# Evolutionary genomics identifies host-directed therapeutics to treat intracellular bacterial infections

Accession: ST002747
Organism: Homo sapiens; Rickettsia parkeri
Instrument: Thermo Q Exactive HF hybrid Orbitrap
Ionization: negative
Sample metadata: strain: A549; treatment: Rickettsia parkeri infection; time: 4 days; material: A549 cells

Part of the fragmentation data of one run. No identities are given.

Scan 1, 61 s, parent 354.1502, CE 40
msms <- data.frame(mass = c(64.8935, 99.9245, 156.8193, 272.2311, 301.8011, 319.7460, 354.1496),
  relInt = c(6, 100, 6, 9, 7, 6, 66))

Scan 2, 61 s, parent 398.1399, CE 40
msms <- data.frame(mass = c(99.9246, 138.9967, 253.2529, 301.7746, 301.8104, 354.1499),
  relInt = c(100, 21, 20, 21, 32, 77))

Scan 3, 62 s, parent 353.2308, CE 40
msms <- data.frame(mass = c(62.0561, 154.0379, 225.2227, 271.2278, 301.7827),
  relInt = c(7, 8, 39, 100, 15))

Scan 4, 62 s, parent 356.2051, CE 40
msms <- data.frame(mass = c(61.9870, 108.9175, 202.2355, 229.9922, 271.2269, 301.8029, 356.2048),
  relInt = c(100, 8, 7, 8, 14, 12, 19))

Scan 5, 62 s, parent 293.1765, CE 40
msms <- data.frame(mass = c(71.0127, 79.9551, 96.9589, 136.0886, 192.1146, 193.1589, 205.1234, 220.1464, 221.1537, 236.1040, 236.7400, 249.1860, 293.1782),
  relInt = c(6, 5, 67, 17, 19, 41, 8, 37, 69, 44, 6, 18, 100))

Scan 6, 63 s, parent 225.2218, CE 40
msms <- data.frame(mass = c(53.0251, 100.0195, 140.1315, 145.9927, 159.1909, 225.2222),
  relInt = c(6, 6, 7, 6, 6, 100))

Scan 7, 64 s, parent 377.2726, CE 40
msms <- data.frame(mass = c(68.7788, 83.0238, 111.7623, 115.8034, 197.3532),
  relInt = c(75, 100, 77, 78, 65))

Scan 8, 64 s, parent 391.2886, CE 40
msms <- data.frame(mass = c(59.0125, 301.7846),
  relInt = c(100, 6))

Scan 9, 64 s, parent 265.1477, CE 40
msms <- data.frame(mass = c(51.6152, 60.1617, 72.5223, 79.1882, 90.3443, 90.7316, 96.9589, 105.4320, 155.3780, 227.7629, 265.1480),
  relInt = c(5, 5, 6, 6, 6, 5, 100, 6, 6, 7, 96))

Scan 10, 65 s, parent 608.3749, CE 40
msms <- data.frame(mass = c(64.0321, 65.0068, 99.9248, 151.0091, 168.0222, 301.8023, 315.3894),
  relInt = c(28, 23, 100, 24, 27, 29, 26))

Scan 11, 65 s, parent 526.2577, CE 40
msms <- data.frame(mass = c(78.9581, 131.0959, 140.0117, 183.1291, 242.0434, 301.2167, 301.8033, 332.2975, 339.9171, 383.8847),
  relInt = c(27, 19, 22, 20, 25, 100, 21, 19, 21, 21))

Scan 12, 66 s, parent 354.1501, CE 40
msms <- data.frame(mass = c(99.9038, 99.9246, 115.9196, 211.1785, 301.8033, 354.1508),
  relInt = c(4, 100, 7, 4, 8, 52))

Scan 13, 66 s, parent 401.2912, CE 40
msms <- data.frame(mass = c(89.9454, 113.0979, 136.0232, 153.0310, 301.7993),
  relInt = c(62, 62, 66, 71, 100))

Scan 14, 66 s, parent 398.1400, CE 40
msms <- data.frame(mass = c(90.9109, 99.9248, 190.1910, 301.7693, 301.8090, 354.1510, 355.8380),
  relInt = c(32, 93, 35, 73, 63, 100, 34))

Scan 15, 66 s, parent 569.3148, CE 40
msms <- data.frame(mass = c(54.0620, 78.9587, 97.9333, 301.7805, 485.2825, 487.2943, 533.0153),
  relInt = c(6, 8, 7, 8, 100, 11, 8))

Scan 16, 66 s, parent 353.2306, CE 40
msms <- data.frame(mass = c(111.9356, 181.1671, 225.2227, 231.8509, 271.2285, 301.7995),
  relInt = c(26, 25, 31, 21, 100, 71))

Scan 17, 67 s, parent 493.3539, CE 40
msms <- data.frame(mass = c(50.0744, 59.0127, 86.0170, 103.0802, 118.0953, 143.9115, 301.7807, 332.2961),
  relInt = c(23, 100, 27, 25, 25, 25, 77, 29))

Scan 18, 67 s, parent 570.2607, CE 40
msms <- data.frame(mass = c(62.9629, 301.8031, 469.2532, 470.2537, 485.2821, 486.2853, 570.2604),
  relInt = c(5, 7, 9, 4, 100, 24, 26))

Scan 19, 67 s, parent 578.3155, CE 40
msms <- data.frame(mass = c(62.9629, 229.8777, 246.2680, 295.3080, 469.2531, 482.8846, 485.2834, 485.3611),
  relInt = c(5, 4, 4, 4, 10, 4, 100, 5))

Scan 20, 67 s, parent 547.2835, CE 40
msms <- data.frame(mass = c(62.9629, 65.9443, 96.0662, 124.0129, 178.1162, 223.1200, 232.8163, 268.2813, 301.7680, 301.8084, 485.2812),
  relInt = c(6, 6, 5, 6, 6, 7, 6, 7, 11, 11, 100))

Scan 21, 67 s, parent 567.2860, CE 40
msms <- data.frame(mass = c(62.9629, 301.7727, 469.2496, 485.2824),
  relInt = c(4, 4, 9, 100))

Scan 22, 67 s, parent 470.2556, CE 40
msms <- data.frame(mass = c(215.2372, 301.7819, 470.2559),
  relInt = c(17, 53, 100))

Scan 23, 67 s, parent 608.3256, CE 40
msms <- data.frame(mass = c(122.0353, 273.9899, 469.2556, 485.2822, 486.2875, 599.8389),
  relInt = c(8, 5, 6, 100, 6, 6))

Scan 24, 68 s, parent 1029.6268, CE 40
msms <- data.frame(mass = c(469.2504, 485.2826),
  relInt = c(10, 100))

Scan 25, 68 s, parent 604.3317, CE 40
msms <- data.frame(mass = c(301.7924, 469.2483, 472.3337, 485.2825),
  relInt = c(24, 9, 8, 100))

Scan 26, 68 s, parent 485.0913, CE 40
msms <- data.frame(mass = c(53.9196, 53.9229, 62.9629, 78.9579, 280.1235, 301.7864, 421.3111, 469.1759, 469.2510, 470.2593),
  relInt = c(28, 13, 45, 21, 13, 19, 20, 5, 100, 6))

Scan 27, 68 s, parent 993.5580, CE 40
msms <- data.frame(mass = c(469.2533, 485.2828, 993.5589),
  relInt = c(10, 100, 27))

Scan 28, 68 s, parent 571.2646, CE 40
msms <- data.frame(mass = c(62.9630, 70.0761, 106.9161, 119.9132, 301.7961, 470.2481, 485.2859, 486.2867, 487.2908, 571.2595),
  relInt = c(8, 5, 5, 5, 16, 9, 8, 100, 20, 25))

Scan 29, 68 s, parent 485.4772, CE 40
msms <- data.frame(mass = c(53.9194, 53.9228, 62.9628, 78.9578, 280.1230, 301.7769, 413.1895, 421.3111, 428.2117, 455.2415, 469.2510, 470.2589),
  relInt = c(17, 10, 54, 24, 21, 6, 4, 22, 5, 4, 100, 7))

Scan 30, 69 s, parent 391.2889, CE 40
msms <- data.frame(mass = c(59.0125, 95.1170, 301.8009, 335.0355),
  relInt = c(100, 4, 5, 4))

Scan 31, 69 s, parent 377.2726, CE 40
msms <- data.frame(mass = c(59.0309, 133.0426, 186.1637, 275.7394, 301.7775, 301.8192),
  relInt = c(12, 12, 14, 15, 100, 32))

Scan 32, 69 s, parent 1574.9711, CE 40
msms <- data.frame(mass = c(469.2517, 485.2823, 486.2862),
  relInt = c(10, 100, 44))

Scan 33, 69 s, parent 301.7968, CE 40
msms <- data.frame(mass = c(53.4462, 59.5753, 77.6357, 81.7799, 95.4526, 99.3894, 120.4181, 125.4135, 132.7745, 200.7043, 229.4151, 257.4347, 259.2366),
  relInt = c(79, 75, 90, 82, 76, 77, 78, 97, 78, 89, 100, 85, 82))

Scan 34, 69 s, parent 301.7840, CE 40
msms <- data.frame(mass = c(64.4340, 67.1740, 81.6720, 110.7758, 215.7487, 237.3943),
  relInt = c(75, 100, 81, 81, 95, 76))

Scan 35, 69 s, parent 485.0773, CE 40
msms <- data.frame(mass = c(53.9195, 53.9229, 62.9628, 78.9578, 280.1242, 301.7978, 413.1867, 421.3124, 428.2125, 455.2365, 469.2509, 470.2598),
  relInt = c(23, 10, 54, 19, 22, 5, 6, 23, 6, 8, 100, 5))

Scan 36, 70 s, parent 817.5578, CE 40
msms <- data.frame(mass = c(101.0212, 123.8612, 158.1029, 164.9955, 301.8044, 391.2992, 485.2833),
  relInt = c(11, 12, 11, 12, 26, 11, 100))

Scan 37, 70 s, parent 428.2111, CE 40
msms <- data.frame(mass = c(54.8470, 62.6516, 149.5886, 154.5213, 266.8468, 301.7921),
  relInt = c(43, 43, 52, 45, 46, 100))

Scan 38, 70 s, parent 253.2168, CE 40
msms <- data.frame(mass = c(215.2566, 253.2170),
  relInt = c(2, 100))

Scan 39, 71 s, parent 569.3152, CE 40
msms <- data.frame(mass = c(71.0073, 99.8640, 133.0973, 301.7957, 312.0579, 368.0910, 485.2818, 487.2895),
  relInt = c(6, 7, 8, 20, 8, 8, 100, 9))

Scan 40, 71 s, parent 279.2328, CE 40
msms <- data.frame(mass = c(78.7019, 84.5255, 96.9586, 217.4153, 234.2943, 279.2323),
  relInt = c(6, 5, 6, 6, 6, 100))

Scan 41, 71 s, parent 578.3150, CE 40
msms <- data.frame(mass = c(52.0802, 67.9512, 113.0461, 301.7894, 475.1981, 485.2798),
  relInt = c(20, 19, 19, 32, 24, 100))

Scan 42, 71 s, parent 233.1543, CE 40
msms <- data.frame(mass = c(59.0126, 85.9048, 88.1159, 104.0383, 214.9144, 233.1543),
  relInt = c(23, 4, 4, 4, 17, 100))

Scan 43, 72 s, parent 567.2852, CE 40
msms <- data.frame(mass = c(157.0374, 233.9603, 301.7742, 301.8102, 485.2781),
  relInt = c(16, 17, 33, 32, 100))

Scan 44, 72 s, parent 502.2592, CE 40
msms <- data.frame(mass = c(61.0161, 78.9575, 140.0105, 277.2176, 289.2143, 301.7975),
  relInt = c(10, 13, 12, 100, 10, 17))

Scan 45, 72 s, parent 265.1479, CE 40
msms <- data.frame(mass = c(53.7820, 55.3375, 72.7771, 83.2855, 96.9588, 97.8139, 101.4432, 158.2609, 265.1479),
  relInt = c(5, 6, 6, 5, 95, 6, 6, 6, 100))

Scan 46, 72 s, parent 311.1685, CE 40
msms <- data.frame(mass = c(85.0896, 108.1354, 183.0120, 275.3396, 301.7860, 311.1673),
  relInt = c(8, 7, 40, 7, 12, 100))

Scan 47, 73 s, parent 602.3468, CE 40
msms <- data.frame(mass = c(119.9840, 144.0841, 152.1243, 234.1462, 301.7906, 303.2331, 526.1774, 528.3096),
  relInt = c(23, 25, 25, 24, 66, 100, 28, 52))

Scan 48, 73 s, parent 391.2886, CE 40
msms <- data.frame(mass = c(59.0125, 301.7904),
  relInt = c(100, 7))

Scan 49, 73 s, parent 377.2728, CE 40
msms <- data.frame(mass = c(51.0879, 69.8963, 301.7901),
  relInt = c(23, 33, 100))

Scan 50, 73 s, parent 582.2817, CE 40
msms <- data.frame(mass = c(54.3920, 102.5292, 114.0855, 266.3559, 303.2309, 500.2784),
  relInt = c(17, 16, 18, 18, 100, 53))

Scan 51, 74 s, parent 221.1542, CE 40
msms <- data.frame(mass = c(59.0124, 78.0167, 139.1042, 205.1228, 221.1542),
  relInt = c(2, 2, 1, 2, 100))

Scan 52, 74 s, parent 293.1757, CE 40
msms <- data.frame(mass = c(96.9592, 136.0886, 192.1152, 193.1589, 208.8230, 220.1463, 221.1541, 236.1047, 236.1277, 249.1866, 293.1779),
  relInt = c(31, 39, 32, 84, 9, 55, 100, 83, 11, 25, 66))

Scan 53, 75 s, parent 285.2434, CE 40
msms <- data.frame(mass = c(59.0125, 174.9910, 202.9880, 239.2369, 285.2429),
  relInt = c(21, 18, 24, 84, 100))

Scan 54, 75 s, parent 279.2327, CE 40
msms <- data.frame(mass = c(51.2261, 52.1721, 52.3216, 109.3987, 142.2304, 147.9061, 148.3757, 279.2328),
  relInt = c(5, 5, 7, 7, 7, 6, 6, 100))

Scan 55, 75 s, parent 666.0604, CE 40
msms <- data.frame(mass = c(282.8958, 301.7882, 442.6753, 666.0605),
  relInt = c(19, 44, 21, 100))

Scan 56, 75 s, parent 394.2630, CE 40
msms <- data.frame(mass = c(61.9871, 77.0553, 88.8900, 98.0114, 135.0712, 301.7970, 380.2961),
  relInt = c(100, 38, 32, 29, 36, 64, 36))

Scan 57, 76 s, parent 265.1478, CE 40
msms <- data.frame(mass = c(53.7903, 57.3716, 59.4405, 65.5292, 69.7031, 86.4101, 96.9588, 259.3716, 265.1474),
  relInt = c(6, 5, 6, 6, 6, 6, 100, 6, 94))

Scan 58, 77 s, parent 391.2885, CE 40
msms <- data.frame(mass = c(59.0125, 301.8030),
  relInt = c(100, 5))

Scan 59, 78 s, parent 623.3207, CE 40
msms <- data.frame(mass = c(78.9578, 108.1463, 152.9948, 172.0321, 206.1132, 294.0537, 307.2643, 623.3115),
  relInt = c(56, 20, 50, 19, 26, 23, 68, 100))

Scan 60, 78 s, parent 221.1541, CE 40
msms <- data.frame(mass = c(59.0127, 81.0411, 131.1132, 147.9141, 193.8651, 221.1542),
  relInt = c(5, 3, 3, 3, 3, 100))

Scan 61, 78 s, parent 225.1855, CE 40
msms <- data.frame(mass = c(60.9430, 97.0798, 176.0540, 225.1855),
  relInt = c(5, 6, 5, 100))

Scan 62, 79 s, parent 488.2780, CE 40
msms <- data.frame(mass = c(59.0124, 274.9431, 291.2327, 301.7927),
  relInt = c(19, 23, 100, 35))

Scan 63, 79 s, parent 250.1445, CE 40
msms <- data.frame(mass = c(51.9643, 64.5026, 66.8558, 96.8276, 154.2697, 234.1149, 250.1445),
  relInt = c(2, 2, 2, 2, 2, 3, 100))

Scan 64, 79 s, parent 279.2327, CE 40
msms <- data.frame(mass = c(55.3486, 56.4008, 57.3726, 71.5394, 85.2689, 93.9628, 106.2053, 120.8473, 240.6784, 279.2326),
  relInt = c(6, 5, 6, 6, 6, 5, 5, 6, 7, 100))

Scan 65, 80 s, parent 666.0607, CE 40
msms <- data.frame(mass = c(184.0394, 301.7757, 552.8416, 572.6155, 652.0508, 666.0600),
  relInt = c(14, 15, 10, 6, 8, 100))

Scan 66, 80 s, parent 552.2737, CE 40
msms <- data.frame(mass = c(78.9578, 82.8831, 140.0104, 242.0431, 267.2350, 283.2428, 327.2334, 430.9274, 552.2782),
  relInt = c(39, 13, 18, 21, 14, 51, 100, 17, 16))

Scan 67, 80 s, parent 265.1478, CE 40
msms <- data.frame(mass = c(74.0891, 90.9276, 96.9589, 102.9673, 251.0127, 265.1475),
  relInt = c(5, 4, 100, 5, 5, 94))

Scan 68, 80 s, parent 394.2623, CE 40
msms <- data.frame(mass = c(50.5023, 61.9872, 68.6051, 72.0561, 86.0207, 139.4151, 170.7850),
  relInt = c(40, 100, 31, 34, 34, 36, 34))

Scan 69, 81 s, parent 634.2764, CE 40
msms <- data.frame(mass = c(59.0124, 301.7899, 327.2348, 363.8076, 552.2756),
  relInt = c(40, 86, 91, 44, 100))

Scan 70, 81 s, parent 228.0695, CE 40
msms <- data.frame(mass = c(57.0334, 86.0166, 92.0492, 141.0009, 156.0112, 164.7931, 201.2244, 208.1601, 228.0701),
  relInt = c(15, 15, 22, 48, 98, 15, 14, 14, 100))

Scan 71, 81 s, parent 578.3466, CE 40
msms <- data.frame(mass = c(59.0124, 113.9001, 233.1176, 279.2337, 301.8027, 320.8709, 504.3101, 534.2181),
  relInt = c(25, 22, 22, 100, 48, 22, 66, 21))

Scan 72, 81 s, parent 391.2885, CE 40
msms <- data.frame(mass = c(59.0125, 301.7780),
  relInt = c(100, 6))

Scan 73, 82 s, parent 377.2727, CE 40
msms <- data.frame(mass = c(55.0666, 62.9106, 63.0555, 74.0631, 92.9361, 301.7988),
  relInt = c(61, 65, 69, 73, 62, 100))

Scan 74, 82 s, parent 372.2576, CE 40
msms <- data.frame(mass = c(87.0591, 118.9426, 171.0034, 280.2663, 301.7849, 338.2698, 372.2575),
  relInt = c(29, 26, 30, 49, 55, 44, 100))

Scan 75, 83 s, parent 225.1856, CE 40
msms <- data.frame(mass = c(75.5808, 98.2889, 107.4524, 192.9870, 215.7496, 225.1857),
  relInt = c(3, 3, 3, 3, 4, 100))

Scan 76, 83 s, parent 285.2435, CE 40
msms <- data.frame(mass = c(59.0126, 86.9159, 202.9861, 239.2390, 239.2625, 285.2421),
  relInt = c(45, 15, 20, 68, 13, 100))

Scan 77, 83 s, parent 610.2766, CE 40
msms <- data.frame(mass = c(55.0741, 185.8908, 216.8669, 301.8070, 303.2332, 314.8007, 340.0385, 522.0629, 528.2755),
  relInt = c(24, 23, 26, 34, 100, 23, 19, 22, 50))

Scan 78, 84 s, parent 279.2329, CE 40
msms <- data.frame(mass = c(86.9611, 108.1420, 163.1077, 279.2329),
  relInt = c(5, 6, 6, 100))

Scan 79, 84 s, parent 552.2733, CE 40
msms <- data.frame(mass = c(78.9582, 86.0238, 140.0108, 146.9437, 158.8187, 168.9827, 242.0426, 283.2426, 301.7871, 327.2332),
  relInt = c(61, 36, 31, 29, 31, 33, 37, 53, 86, 100))

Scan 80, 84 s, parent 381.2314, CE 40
msms <- data.frame(mass = c(59.0127, 70.9394, 96.9590, 123.9232, 195.8264, 217.0032, 301.7981, 381.2307),
  relInt = c(10, 8, 63, 9, 8, 11, 15, 100))

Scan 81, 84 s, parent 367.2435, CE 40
msms <- data.frame(mass = c(59.0127, 293.3623, 301.7761, 301.8096),
  relInt = c(73, 68, 96, 100))

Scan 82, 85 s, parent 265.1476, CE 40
msms <- data.frame(mass = c(96.9587, 134.9554, 249.2958, 265.1474),
  relInt = c(100, 5, 4, 94))

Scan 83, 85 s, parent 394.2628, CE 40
msms <- data.frame(mass = c(61.9872, 73.0469, 92.9947, 192.7914, 227.9480, 301.7980),
  relInt = c(100, 25, 25, 28, 30, 41))

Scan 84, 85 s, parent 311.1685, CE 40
msms <- data.frame(mass = c(69.9323, 106.9869, 183.0111, 197.0494, 221.8234, 223.2084, 301.7988, 311.1687),
  relInt = c(5, 5, 41, 6, 7, 6, 8, 100))

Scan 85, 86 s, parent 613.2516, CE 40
msms <- data.frame(mass = c(61.9872, 78.5856, 90.4006, 136.3924, 147.4800, 281.4278, 301.7988),
  relInt = c(71, 27, 26, 25, 28, 30, 100))

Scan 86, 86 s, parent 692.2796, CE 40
msms <- data.frame(mass = c(54.0523, 78.9579, 162.1960, 203.0462, 215.2446, 301.7905, 303.2322, 337.0045),
  relInt = c(23, 26, 26, 27, 28, 100, 33, 29))

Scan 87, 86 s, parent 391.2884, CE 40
msms <- data.frame(mass = c(59.0125, 301.7996),
  relInt = c(100, 6))

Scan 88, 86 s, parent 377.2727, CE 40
msms <- data.frame(mass = c(192.0603, 218.9911, 301.7871, 349.0370),
  relInt = c(53, 53, 100, 58))

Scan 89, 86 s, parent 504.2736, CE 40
msms <- data.frame(mass = c(62.0072, 204.1949, 279.2328, 280.1572, 301.7900, 322.1705),
  relInt = c(10, 11, 100, 12, 21, 12))

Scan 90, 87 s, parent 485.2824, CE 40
msms <- data.frame(mass = c(228.0891, 301.7774, 301.8138, 469.2484, 485.2825),
  relInt = c(11, 24, 13, 12, 100))

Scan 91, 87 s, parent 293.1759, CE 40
msms <- data.frame(mass = c(63.9702, 96.9585, 136.0887, 192.1158, 193.1585, 220.1456, 221.1538, 236.1049, 249.1869, 293.1775),
  relInt = c(5, 32, 24, 26, 62, 45, 100, 60, 17, 58))
